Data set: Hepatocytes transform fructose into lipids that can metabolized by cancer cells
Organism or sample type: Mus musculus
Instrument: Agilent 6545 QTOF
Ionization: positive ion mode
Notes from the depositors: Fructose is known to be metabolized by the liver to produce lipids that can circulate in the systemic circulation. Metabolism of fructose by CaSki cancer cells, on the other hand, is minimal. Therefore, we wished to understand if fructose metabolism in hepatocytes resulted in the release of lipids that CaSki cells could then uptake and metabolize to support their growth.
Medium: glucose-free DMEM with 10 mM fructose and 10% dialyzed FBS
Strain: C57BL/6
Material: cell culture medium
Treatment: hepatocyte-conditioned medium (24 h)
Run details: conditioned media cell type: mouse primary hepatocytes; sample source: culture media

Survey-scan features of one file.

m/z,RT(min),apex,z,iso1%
835.3,7.44,2.8e2,-,-
820.5,7.45,2.7e2,-,-
430.4,7.47,4.7e2,-,-
908.6,7.50,3.4e2,-,-
952.6,7.50,3.3e2,-,-
936.6,7.53,2.8e2,-,-
234.2,7.54,5.0e2,-,-
660.8,7.54,2.7e2,-,-
584.5,7.55,3.6e2,-,-
572.4,7.57,4.0e2,-,-
1100.8,7.57,3.5e2,-,-
628.4,7.57,3.0e2,-,-
572.4,7.62,2.7e2,-,-
456.8,7.65,3.0e2,-,-
588.8,7.67,3.9e2,-,-
632.8,7.67,3.4e2,-,-
354.3,7.67,3.3e2,-,-
430.4,7.68,5.3e2,-,-
1012.7,7.68,3.7e2,-,-
484.4,7.69,3.5e2,-,-
936.6,7.70,2.9e2,-,-
808.8,7.71,3.2e2,-,-
1320.7,7.72,4.0e2,-,-
616.5,7.73,3.6e2,-,-
584.5,7.73,3.2e2,-,-
610.8,7.74,4.3e2,-,-
473.4,7.74,3.8e2,-,-
440.4,7.74,2.6e2,-,-
672.4,7.75,3.3e2,-,-
820.5,7.75,2.8e2,-,-
1342.7,7.75,2.6e2,-,-
214.9,7.76,4.7e2,-,-
908.6,7.78,3.9e2,-,-
540.4,7.87,4.4e2,-,-
236.9,7.88,2.9e2,-,-
864.5,7.89,3.2e2,-,-
572.4,7.90,3.4e2,-,-
528.9,7.91,3.1e2,-,-
440.4,7.93,5.0e2,-,-
1166.7,7.94,4.1e2,-,-
